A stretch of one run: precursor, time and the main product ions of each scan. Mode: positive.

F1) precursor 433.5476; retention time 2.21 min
mass/charge: 110.069; 148.064; 159.085; 182.102; 194.074; 217.117; 227.116; 229.156; 276.110; 277.094; 296.157; 297.160; 314.170; 316.152; 342.663; 345.181; 391.967; 415.138
Abund: 206; 163; 250; 213; 180; 999; 183; 170; 213; 170; 350; 166; 453; 226; 226; 180; 206; 170

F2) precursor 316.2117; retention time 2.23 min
mass/charge: 102.090; 123.116; 130.051; 166.057; 173.125; 184.148; 229.074; 231.168; 240.139; 273.037; 274.045; 316.207
Abund: 611; 138; 172; 88; 57; 52; 74; 74; 108; 52; 88; 999

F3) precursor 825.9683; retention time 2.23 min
mass/charge: 186.068; 227.920; 245.885; 256.989; 313.923; 315.891; 337.900; 358.886; 359.902; 360.890; 401.035; 427.913; 467.931; 565.270; 581.917; 584.073; 823.007; 825.962
Abund: 85; 95; 355; 127; 87; 108; 84; 103; 144; 84; 95; 118; 89; 103; 110; 114; 91; 999

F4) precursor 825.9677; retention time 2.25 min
mass/charge: 227.916; 251.061; 263.901; 274.876; 313.817; 336.898; 339.224; 357.904; 399.913; 469.940; 471.942; 539.913; 557.738; 581.960; 642.266; 681.303; 693.949; 825.969
Abund: 72; 73; 190; 108; 64; 66; 67; 89; 69; 98; 66; 66; 80; 151; 99; 85; 70; 999

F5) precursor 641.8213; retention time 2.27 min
mass/charge: 189.116; 217.120; 235.119; 249.092; 252.179; 262.126; 268.115; 269.105; 281.102; 314.170; 315.200; 335.187; 380.088; 397.179; 413.264; 449.204; 470.544; 641.816
Abund: 227; 291; 253; 242; 202; 153; 164; 567; 210; 999; 207; 259; 196; 288; 190; 164; 207; 469

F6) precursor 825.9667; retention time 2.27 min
mass/charge: 245.893; 247.893; 265.086; 274.953; 315.179; 337.890; 355.912; 358.898; 370.209; 449.906; 469.907; 471.178; 498.959; 675.999; 694.943; 714.390; 790.255; 825.969
Abund: 289; 95; 95; 126; 138; 141; 105; 124; 103; 136; 120; 90; 94; 90; 118; 84; 120; 999

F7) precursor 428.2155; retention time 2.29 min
mass/charge: 104.054; 110.071; 155.091; 191.078; 199.108; 217.119; 221.095; 235.120; 241.109; 252.073; 266.118; 269.105; 270.112; 296.159; 314.171; 363.114; 363.176; 397.159
Abund: 200; 338; 165; 195; 416; 999; 201; 185; 396; 168; 253; 693; 189; 424; 575; 159; 594; 189

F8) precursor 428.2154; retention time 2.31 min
mass/charge: 110.072; 120.067; 163.083; 183.154; 199.106; 203.093; 217.117; 219.130; 225.034; 227.083; 235.123; 266.081; 269.104; 314.171; 345.164; 364.173; 397.150; 398.155
Abund: 137; 162; 126; 137; 180; 253; 999; 189; 128; 130; 220; 143; 545; 904; 162; 226; 141; 128

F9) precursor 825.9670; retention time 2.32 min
mass/charge: 245.897; 263.904; 277.901; 285.999; 300.157; 327.937; 337.897; 363.054; 470.920; 529.231; 560.995; 581.936; 582.909; 583.927; 643.984; 693.957; 823.034; 825.965
Abund: 184; 127; 113; 146; 113; 104; 124; 160; 109; 113; 146; 355; 169; 135; 155; 224; 115; 999

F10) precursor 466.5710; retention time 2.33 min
mass/charge: 101.070; 110.071; 166.050; 167.055; 168.049; 181.095; 195.111; 207.122; 211.142; 235.113; 265.124; 266.123; 268.167; 278.147; 296.161; 300.140; 363.178; 364.175
Abund: 174; 230; 999; 114; 93; 84; 164; 74; 69; 193; 246; 217; 82; 72; 88; 92; 128; 74

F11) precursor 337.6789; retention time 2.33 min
mass/charge: 86.084; 112.106; 143.116; 144.128; 164.070; 171.108; 227.104; 228.099; 233.129; 235.120; 238.126; 244.126; 245.133; 261.122; 268.170; 269.155; 291.144; 303.159
Abund: 123; 117; 589; 125; 138; 725; 100; 134; 134; 123; 113; 999; 253; 132; 148; 132; 100; 107

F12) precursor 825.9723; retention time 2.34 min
mass/charge: 207.098; 245.898; 302.167; 304.919; 310.077; 319.926; 357.898; 449.077; 467.915; 471.758; 480.921; 565.965; 581.924; 600.808; 602.929; 678.898; 693.944; 825.966
Abund: 81; 149; 120; 95; 97; 91; 108; 87; 114; 93; 135; 201; 193; 126; 139; 89; 168; 999

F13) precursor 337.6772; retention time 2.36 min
mass/charge: 84.044; 102.052; 143.114; 144.141; 147.079; 171.111; 172.118; 194.128; 225.099; 226.155; 228.109; 233.124; 244.129; 245.131; 245.883; 261.124; 271.084; 320.180
Abund: 57; 71; 385; 55; 109; 455; 82; 62; 64; 57; 69; 215; 999; 185; 57; 136; 75; 56

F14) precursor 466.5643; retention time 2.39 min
mass/charge: 110.070; 155.092; 166.052; 168.044; 201.127; 216.125; 222.147; 235.115; 249.097; 252.135; 259.142; 265.126; 266.121; 297.153; 329.135; 355.187; 355.733; 363.176
Abund: 245; 299; 999; 99; 97; 96; 176; 321; 448; 183; 114; 94; 267; 165; 107; 106; 144; 183

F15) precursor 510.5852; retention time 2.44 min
mass/charge: 166.050; 173.121; 217.130; 235.115; 241.112; 252.134; 265.122; 266.119; 269.104; 270.106; 296.161; 319.056; 345.150; 355.196; 379.243; 391.163; 399.217; 500.228
Abund: 999; 89; 85; 229; 93; 79; 263; 116; 301; 106; 180; 84; 155; 106; 82; 81; 80; 93

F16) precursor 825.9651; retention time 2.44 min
mass/charge: 161.033; 244.871; 263.888; 280.118; 325.940; 338.884; 376.022; 413.969; 449.914; 451.054; 459.883; 477.269; 492.134; 504.250; 581.917; 583.892; 693.938; 825.963
Abund: 137; 174; 125; 120; 120; 145; 125; 142; 132; 135; 115; 150; 125; 127; 194; 122; 212; 999

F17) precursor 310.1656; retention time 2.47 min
mass/charge: 104.051; 105.056; 116.066; 129.106; 201.104; 217.130; 226.155; 244.163; 245.126; 245.164; 310.166
Abund: 999; 54; 84; 77; 43; 58; 64; 489; 97; 62; 92

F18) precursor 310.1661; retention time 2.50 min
mass/charge: 104.053; 106.050; 128.061; 129.102; 147.112; 174.107; 217.133; 218.139; 226.151; 229.098; 244.165; 245.127; 245.157; 246.165; 251.121; 262.153; 267.169; 271.266
Abund: 999; 376; 91; 104; 83; 68; 137; 114; 74; 70; 366; 108; 109; 59; 83; 46; 49; 49

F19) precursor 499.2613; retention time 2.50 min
mass/charge: 102.046; 110.074; 191.079; 217.116; 220.108; 229.928; 245.086; 267.133; 268.169; 296.161; 300.128; 314.170; 363.181; 365.188; 392.198; 439.186; 473.137; 474.211
Abund: 96; 115; 291; 260; 99; 84; 94; 88; 86; 238; 152; 999; 207; 106; 91; 111; 94; 310

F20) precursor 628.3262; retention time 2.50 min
mass/charge: 186.117; 209.094; 217.128; 243.136; 268.914; 272.148; 276.117; 284.122; 302.131; 313.208; 318.158; 349.227; 369.422; 379.232; 415.214; 416.213; 416.972; 628.328
Abund: 157; 127; 130; 336; 138; 219; 141; 271; 355; 133; 273; 144; 144; 133; 999; 252; 141; 569

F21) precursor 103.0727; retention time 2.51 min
mass/charge: 103.048; 103.074; 103.149; 103.359
Abund: 385; 999; 118; 55

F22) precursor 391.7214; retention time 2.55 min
mass/charge: 84.023; 86.090; 120.070; 147.075; 181.092; 181.129; 200.090; 200.137; 217.115; 228.130; 233.124; 248.121; 249.106; 262.063; 308.195; 329.081; 352.182; 390.133
Abund: 119; 173; 152; 370; 121; 148; 103; 999; 105; 553; 130; 296; 109; 125; 117; 179; 115; 138

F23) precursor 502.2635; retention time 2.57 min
mass/charge: 101.076; 111.089; 129.101; 199.097; 209.100; 221.995; 222.131; 231.145; 240.130; 241.127; 263.138; 293.179; 331.118; 351.204; 369.183; 387.201; 462.153; 502.265
Abund: 78; 89; 102; 105; 79; 115; 88; 82; 216; 101; 170; 85; 102; 121; 236; 244; 85; 999

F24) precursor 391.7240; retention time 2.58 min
mass/charge: 86.097; 130.049; 147.069; 155.117; 171.048; 179.066; 183.144; 200.135; 209.131; 214.111; 228.130; 229.135; 246.142; 248.121; 308.189; 313.206; 325.191; 329.102
Abund: 151; 253; 407; 156; 172; 237; 224; 999; 140; 159; 565; 474; 140; 811; 224; 194; 194; 148

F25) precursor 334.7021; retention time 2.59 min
mass/charge: 84.041; 101.068; 102.054; 129.066; 130.044; 147.076; 164.101; 167.123; 170.037; 183.147; 211.142; 231.101; 248.120; 249.161; 268.166; 308.189; 309.201; 331.119
Abund: 305; 539; 186; 160; 155; 999; 203; 186; 157; 532; 250; 215; 365; 160; 157; 250; 169; 389

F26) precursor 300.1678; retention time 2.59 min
mass/charge: 102.091; 116.068; 117.072; 153.102; 176.117; 180.072; 180.107; 181.094; 183.125; 195.083; 195.122; 198.120; 211.149; 223.108; 240.145; 253.133; 257.250; 283.163
Abund: 132; 999; 82; 118; 120; 94; 130; 260; 112; 106; 88; 104; 100; 100; 609; 94; 140; 110

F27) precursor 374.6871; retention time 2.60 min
mass/charge: 122.058; 167.079; 184.072; 185.089; 198.112; 210.160; 215.078; 223.136; 230.118; 233.093; 234.108; 243.086; 244.161; 245.173; 310.197; 334.113; 341.136; 345.159
Abund: 139; 668; 119; 113; 128; 110; 276; 128; 247; 328; 168; 131; 999; 125; 157; 139; 107; 122

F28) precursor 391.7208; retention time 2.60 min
mass/charge: 147.076; 155.112; 166.084; 181.074; 183.109; 183.149; 195.110; 200.137; 201.153; 209.107; 211.141; 212.106; 228.133; 248.119; 249.127; 308.196; 329.070; 361.203
Abund: 417; 153; 76; 112; 185; 129; 227; 999; 96; 100; 115; 93; 308; 239; 97; 182; 91; 103

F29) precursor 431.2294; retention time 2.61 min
mass/charge: 134.020; 148.057; 161.096; 169.099; 196.069; 199.108; 201.125; 211.139; 214.108; 217.132; 219.098; 245.118; 247.109; 263.135; 274.092; 284.128; 397.201; 431.229
Abund: 151; 267; 201; 297; 162; 198; 154; 173; 245; 267; 151; 184; 286; 506; 190; 171; 220; 999

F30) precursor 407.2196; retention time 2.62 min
mass/charge: 183.147; 188.043; 193.141; 198.146; 211.138; 217.116; 218.116; 241.126; 244.132; 287.150; 288.104; 294.178; 295.179; 312.191; 315.237; 355.194; 365.104; 393.086
Abund: 183; 230; 295; 223; 255; 999; 280; 262; 244; 190; 187; 241; 288; 377; 198; 194; 230; 234

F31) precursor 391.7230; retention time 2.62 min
mass/charge: 84.040; 141.099; 147.079; 159.117; 183.154; 200.136; 201.136; 211.141; 228.048; 228.136; 235.109; 248.127; 267.170; 281.059; 296.177; 308.191; 329.082; 343.193
Abund: 134; 195; 341; 98; 126; 999; 163; 122; 93; 303; 109; 250; 122; 112; 92; 170; 132; 122

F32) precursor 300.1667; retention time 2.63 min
mass/charge: 97.073; 99.049; 116.068; 117.074; 123.114; 140.078; 154.103; 197.103; 202.103; 212.149; 227.128; 231.001; 240.142; 257.231; 257.257; 258.255; 284.303; 298.149
Abund: 182; 218; 999; 138; 255; 247; 247; 198; 291; 182; 206; 138; 566; 218; 129; 133; 182; 202

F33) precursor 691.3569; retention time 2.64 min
mass/charge: 167.114; 234.130; 235.118; 249.096; 266.119; 278.147; 296.162; 363.174; 367.231; 395.222; 447.223; 544.277; 545.267; 546.309; 573.317; 628.299; 629.308; 691.352
Abund: 338; 326; 736; 351; 902; 488; 661; 902; 409; 652; 303; 999; 426; 305; 472; 525; 351; 909

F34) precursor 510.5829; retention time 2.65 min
mass/charge: 98.060; 104.049; 150.055; 165.071; 166.048; 167.053; 224.140; 229.156; 238.129; 245.124; 249.128; 252.143; 267.107; 280.148; 349.159; 363.182; 364.189; 388.684
Abund: 274; 317; 999; 346; 663; 285; 278; 639; 350; 368; 721; 498; 303; 335; 281; 307; 570; 353

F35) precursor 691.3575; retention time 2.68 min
mass/charge: 155.100; 166.052; 181.097; 201.121; 235.118; 249.113; 252.130; 266.127; 278.146; 293.200; 363.179; 374.148; 420.229; 544.273; 545.310; 573.306; 574.312; 691.350
Abund: 271; 247; 231; 250; 999; 462; 314; 570; 284; 299; 466; 262; 244; 552; 302; 623; 265; 345

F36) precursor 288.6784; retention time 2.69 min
mass/charge: 86.094; 110.069; 111.074; 116.043; 116.069; 117.075; 120.079; 157.096; 164.923; 178.130; 183.145; 190.138; 199.080; 206.125; 223.152; 227.073; 229.104; 251.148
Abund: 120; 577; 120; 197; 945; 93; 122; 112; 74; 246; 242; 106; 89; 58; 333; 66; 141; 999

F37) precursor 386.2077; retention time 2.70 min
mass/charge: 101.069; 146.076; 171.063; 197.123; 200.177; 203.101; 225.122; 227.157; 243.145; 248.115; 272.158; 285.171; 289.127; 289.155; 290.163; 294.182; 340.160; 386.207
Abund: 148; 66; 78; 96; 56; 82; 81; 52; 247; 65; 65; 66; 199; 87; 153; 74; 64; 999

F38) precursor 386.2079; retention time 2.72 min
mass/charge: 97.067; 101.075; 116.071; 120.061; 136.074; 146.095; 166.053; 176.086; 181.080; 188.075; 230.114; 243.146; 244.152; 252.163; 271.146; 289.150; 340.151; 386.204
Abund: 76; 108; 170; 91; 78; 125; 75; 89; 89; 82; 104; 456; 280; 82; 134; 349; 90; 999

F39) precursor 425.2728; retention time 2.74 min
mass/charge: 129.100; 163.053; 169.129; 200.146; 211.142; 212.097; 212.147; 213.143; 215.139; 229.152; 234.073; 245.131; 265.171; 278.140; 304.133; 310.217; 321.168; 425.269
Abund: 200; 141; 429; 226; 511; 160; 131; 190; 311; 354; 206; 131; 144; 170; 131; 216; 177; 999

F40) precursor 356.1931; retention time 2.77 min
mass/charge: 86.100; 97.915; 116.078; 118.086; 164.097; 168.054; 190.015; 205.094; 237.125; 271.130; 272.153; 278.023; 295.084; 313.204; 316.158; 344.169; 351.151; 356.194
Abund: 130; 132; 166; 95; 72; 86; 92; 107; 72; 179; 116; 74; 120; 76; 103; 88; 107; 999

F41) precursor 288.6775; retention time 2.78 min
mass/charge: 110.071; 116.069; 178.133; 223.154; 251.147; 252.151
Abund: 308; 999; 82; 257; 360; 67

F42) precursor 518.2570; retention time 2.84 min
mass/charge: 156.075; 183.147; 187.103; 199.082; 219.118; 244.112; 267.127; 268.162; 271.107; 287.117; 296.157; 306.103; 311.116; 314.131; 419.188; 420.200; 489.172; 518.258
Abund: 111; 126; 99; 75; 87; 83; 78; 99; 152; 86; 77; 297; 98; 106; 344; 109; 80; 999

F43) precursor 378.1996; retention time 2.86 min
mass/charge: 86.094; 97.076; 157.061; 167.081; 173.120; 175.071; 181.141; 183.127; 183.150; 195.073; 203.068; 212.098; 213.107; 229.154; 245.132; 268.119; 309.148; 316.147
Abund: 164; 92; 280; 369; 73; 85; 88; 105; 141; 88; 128; 279; 79; 999; 77; 77; 370; 190

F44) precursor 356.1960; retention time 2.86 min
mass/charge: 102.053; 130.062; 148.063; 165.062; 181.139; 195.152; 198.118; 238.107; 252.075; 271.142; 312.111; 315.081; 326.317; 337.179; 347.657; 352.076; 354.168; 356.194
Abund: 171; 82; 93; 95; 120; 88; 105; 101; 97; 120; 74; 101; 88; 150; 91; 82; 82; 999

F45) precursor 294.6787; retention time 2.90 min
mass/charge: 86.093; 87.100; 114.061; 116.068; 117.072; 118.075; 120.010; 121.902; 125.136; 185.159; 217.155; 230.986; 235.149; 253.049; 263.149; 264.148; 264.169; 270.046
Abund: 230; 122; 122; 999; 240; 149; 182; 86; 127; 91; 120; 139; 216; 204; 901; 144; 129; 86

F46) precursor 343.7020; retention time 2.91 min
mass/charge: 120.074; 155.082; 169.107; 183.150; 186.135; 197.098; 214.123; 229.153; 230.157; 236.150; 294.158; 311.182; 320.169
Abund: 44; 108; 94; 53; 47; 55; 114; 999; 147; 48; 50; 68; 45

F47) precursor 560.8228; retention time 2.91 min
mass/charge: 147.074; 166.086; 183.157; 195.112; 211.144; 226.079; 228.123; 248.124; 249.119; 340.164; 425.243; 453.241; 458.250; 537.299; 538.331; 555.311; 556.318; 557.319
Abund: 996; 175; 270; 138; 244; 219; 146; 961; 244; 247; 200; 356; 177; 226; 240; 999; 344; 187

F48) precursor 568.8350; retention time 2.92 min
mass/charge: 129.099; 197.126; 226.117; 228.169; 230.112; 231.115; 245.106; 328.217; 339.201; 356.219; 437.195; 468.247
Abund: 51; 63; 184; 73; 999; 159; 42; 75; 52; 44; 47; 117

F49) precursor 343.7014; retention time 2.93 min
mass/charge: 142.098; 169.104; 197.099; 214.128; 217.133; 229.152; 230.157; 311.182
Abund: 43; 98; 54; 349; 42; 999; 104; 131

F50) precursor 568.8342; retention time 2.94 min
mass/charge: 226.116; 230.112; 231.115; 328.225; 329.179; 339.201; 468.241
Abund: 86; 999; 109; 41; 61; 40; 79

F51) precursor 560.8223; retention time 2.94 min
mass/charge: 130.048; 147.075; 183.152; 198.126; 226.115; 231.093; 248.123; 339.197; 340.163; 341.167; 436.216; 453.246; 458.260; 537.299; 538.337; 555.315; 556.315; 557.304
Abund: 231; 539; 95; 138; 291; 203; 638; 153; 264; 109; 111; 515; 122; 108; 266; 999; 244; 99

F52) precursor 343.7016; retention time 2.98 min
mass/charge: 157.114; 169.105; 183.154; 186.135; 214.131; 229.120; 229.153; 230.152; 294.157; 311.181
Abund: 47; 49; 42; 62; 57; 55; 999; 171; 62; 64

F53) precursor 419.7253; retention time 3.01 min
mass/charge: 101.073; 116.074; 147.046; 155.079; 171.086; 173.128; 174.126; 201.119; 213.089; 230.113; 231.110; 240.161; 245.122; 302.146; 314.180; 320.066; 337.217; 365.220
Abund: 95; 131; 119; 117; 109; 158; 102; 226; 219; 999; 135; 137; 182; 96; 138; 105; 252; 140

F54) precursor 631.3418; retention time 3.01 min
mass/charge: 155.087; 173.128; 183.146; 185.131; 199.094; 211.144; 217.132; 230.079; 263.142; 273.117; 274.159; 284.133; 302.139; 330.200; 450.161; 484.268; 516.292; 631.347
Abund: 150; 216; 469; 105; 146; 410; 194; 105; 163; 112; 165; 211; 148; 406; 126; 124; 105; 999

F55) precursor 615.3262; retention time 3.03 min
mass/charge: 147.074; 173.126; 181.094; 201.121; 226.117; 248.125; 270.107; 278.162; 302.182; 447.222; 452.211; 480.199; 488.240; 515.295; 515.773; 555.314; 577.298; 578.283
Abund: 398; 999; 219; 402; 266; 604; 234; 244; 374; 259; 249; 240; 217; 304; 236; 525; 780; 230

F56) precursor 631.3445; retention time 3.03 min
mass/charge: 120.079; 127.084; 183.145; 184.150; 201.118; 211.128; 232.124; 241.082; 247.113; 274.158; 284.120; 285.184; 330.204; 331.209; 377.167; 399.206; 615.321; 631.346
Abund: 394; 202; 355; 271; 169; 202; 205; 193; 169; 340; 175; 171; 301; 196; 241; 259; 193; 999

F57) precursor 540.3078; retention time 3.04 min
mass/charge: 181.131; 194.105; 197.151; 200.138; 201.142; 215.136; 216.144; 227.088; 228.134; 244.128; 252.102; 308.192; 316.187; 317.192; 325.195; 335.190; 391.230; 440.247
Abund: 52; 51; 51; 361; 143; 999; 121; 52; 378; 81; 61; 133; 70; 71; 67; 50; 61; 55

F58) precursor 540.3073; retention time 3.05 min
mass/charge: 165.120; 183.108; 183.152; 184.111; 195.111; 200.137; 201.142; 215.138; 216.138; 228.135; 229.135; 230.093; 294.183; 316.187; 317.180; 391.235; 427.244; 440.250
Abund: 66; 105; 145; 77; 63; 341; 67; 999; 103; 502; 108; 63; 97; 85; 97; 95; 85; 73

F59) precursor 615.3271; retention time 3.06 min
mass/charge: 115.082; 147.074; 173.130; 201.127; 211.150; 234.122; 248.122; 251.134; 252.119; 324.119; 340.158; 341.194; 489.274; 515.775; 544.286; 555.311; 577.305; 578.295
Abund: 262; 253; 868; 449; 336; 247; 999; 363; 256; 268; 262; 282; 297; 288; 309; 871; 627; 330

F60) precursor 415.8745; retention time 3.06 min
mass/charge: 116.068; 170.122; 173.127; 174.131; 183.152; 197.171; 201.115; 202.101; 210.904; 244.116; 292.092; 302.144; 303.080; 328.075; 337.881; 341.160; 342.116; 414.271
Abund: 314; 115; 999; 141; 184; 135; 343; 121; 236; 132; 127; 250; 153; 138; 135; 150; 141; 155

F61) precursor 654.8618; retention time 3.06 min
mass/charge: 192.070; 195.113; 207.121; 227.097; 230.105; 301.152; 340.161; 345.159; 412.145; 428.216; 478.213; 500.239; 635.349; 636.325; 651.281; 652.298; 652.397; 653.352
Abund: 525; 503; 668; 582; 489; 496; 905; 676; 575; 999; 683; 518; 819; 633; 920; 884; 510; 690

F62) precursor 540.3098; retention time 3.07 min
mass/charge: 106.052; 167.115; 183.109; 200.139; 215.134; 216.124; 228.129; 229.096; 323.130; 326.208; 340.151; 365.220; 427.251; 428.257; 453.245; 481.301; 492.279; 535.326
Abund: 115; 125; 313; 470; 999; 140; 554; 99; 107; 164; 117; 164; 278; 165; 120; 138; 102; 140

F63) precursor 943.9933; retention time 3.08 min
mass/charge: 120.072; 244.130; 252.134; 266.121; 284.125; 312.152; 359.147; 395.896; 428.209; 463.188; 477.150; 487.750; 523.119; 657.916; 672.633; 683.353; 700.107; 943.995
Abund: 136; 131; 170; 128; 153; 131; 165; 131; 196; 159; 176; 176; 145; 150; 176; 139; 145; 999

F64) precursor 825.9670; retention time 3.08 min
mass/charge: 196.099; 229.110; 229.155; 247.890; 254.919; 274.108; 313.210; 335.903; 357.169; 450.923; 469.922; 573.282; 585.658; 607.257; 647.258; 694.965; 773.404; 825.958
Abund: 202; 176; 130; 149; 139; 125; 139; 256; 128; 125; 152; 149; 133; 144; 139; 173; 149; 999

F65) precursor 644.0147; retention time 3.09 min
mass/charge: 101.070; 212.134; 229.070; 235.114; 236.108; 244.127; 266.121; 314.141; 323.165; 331.168; 341.174; 346.148; 363.182; 367.238; 395.223; 428.207; 555.327; 644.019
Abund: 540; 333; 329; 521; 310; 831; 619; 282; 694; 435; 325; 298; 396; 364; 337; 999; 270; 400

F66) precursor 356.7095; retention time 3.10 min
mass/charge: 81.091; 116.077; 169.106; 181.092; 182.953; 202.057; 202.104; 203.105; 223.117; 227.173; 229.112; 229.153; 230.160; 240.145; 249.124; 291.164; 300.167; 337.200
Abund: 73; 72; 77; 186; 56; 68; 140; 71; 89; 52; 54; 999; 158; 119; 58; 52; 66; 81

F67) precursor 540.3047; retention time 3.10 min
mass/charge: 120.064; 183.147; 200.131; 201.119; 211.139; 215.140; 216.143; 226.117; 228.100; 228.133; 308.202; 326.186; 340.158; 427.249; 428.258; 494.275; 498.506; 522.284
Abund: 258; 347; 488; 219; 269; 999; 224; 347; 164; 625; 413; 162; 390; 732; 513; 173; 203; 194

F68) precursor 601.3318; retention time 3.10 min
mass/charge: 147.077; 173.124; 183.149; 211.139; 226.113; 245.124; 248.124; 277.160; 278.168; 284.133; 300.190; 312.174; 323.204; 340.161; 453.239; 555.310; 556.322; 601.334
Abund: 536; 335; 319; 189; 197; 203; 601; 384; 165; 266; 865; 203; 160; 256; 272; 851; 240; 999

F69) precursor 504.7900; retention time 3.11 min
mass/charge: 104.053; 115.084; 197.054; 213.083; 225.120; 226.117; 230.111; 231.118; 232.108; 235.103; 339.199; 468.241; 468.262
Abund: 48; 52; 41; 55; 47; 131; 999; 174; 61; 41; 64; 58; 55

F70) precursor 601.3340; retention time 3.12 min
mass/charge: 116.067; 164.083; 183.146; 211.142; 212.146; 248.118; 277.167; 285.146; 300.188; 301.192; 302.151; 340.162; 399.200; 437.221; 453.249; 458.279; 555.315; 601.338
Abund: 234; 142; 301; 464; 125; 134; 276; 125; 992; 144; 118; 231; 126; 115; 145; 118; 256; 999

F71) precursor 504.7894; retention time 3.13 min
mass/charge: 86.079; 101.072; 109.093; 155.076; 213.086; 214.092; 214.151; 215.134; 226.120; 227.122; 228.060; 230.112; 261.154; 270.106; 280.105; 329.170; 344.187; 458.239
Abund: 80; 90; 86; 103; 92; 100; 106; 150; 123; 106; 80; 999; 94; 106; 95; 89; 83; 108

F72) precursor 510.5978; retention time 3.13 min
mass/charge: 104.052; 106.046; 110.069; 120.077; 155.093; 166.083; 167.091; 183.144; 235.116; 266.128; 278.146; 291.169; 296.159; 297.125; 298.129; 351.210; 363.171; 364.182
Abund: 415; 166; 88; 108; 93; 999; 141; 154; 136; 177; 217; 86; 132; 378; 114; 86; 110; 96

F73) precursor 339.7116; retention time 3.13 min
mass/charge: 86.095; 130.047; 147.071; 152.104; 169.138; 177.117; 211.176; 212.181; 227.097; 228.106; 239.174; 240.182; 244.130; 245.131; 317.050; 332.199; 336.193; 336.229
Abund: 121; 263; 209; 89; 185; 72; 472; 209; 182; 130; 817; 147; 999; 202; 88; 158; 79; 232

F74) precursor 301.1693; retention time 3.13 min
mass/charge: 116.070; 117.073; 120.036; 140.068; 161.077; 164.078; 243.150; 249.164; 258.240; 277.147; 277.178; 278.170
Abund: 999; 140; 137; 156; 108; 104; 142; 125; 65; 125; 137; 108

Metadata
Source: Staphylococcus aureus
MS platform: maXis
Extract: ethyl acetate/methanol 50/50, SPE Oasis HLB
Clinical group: atopic dermatitis
Material: bacterial isolate extract
Study: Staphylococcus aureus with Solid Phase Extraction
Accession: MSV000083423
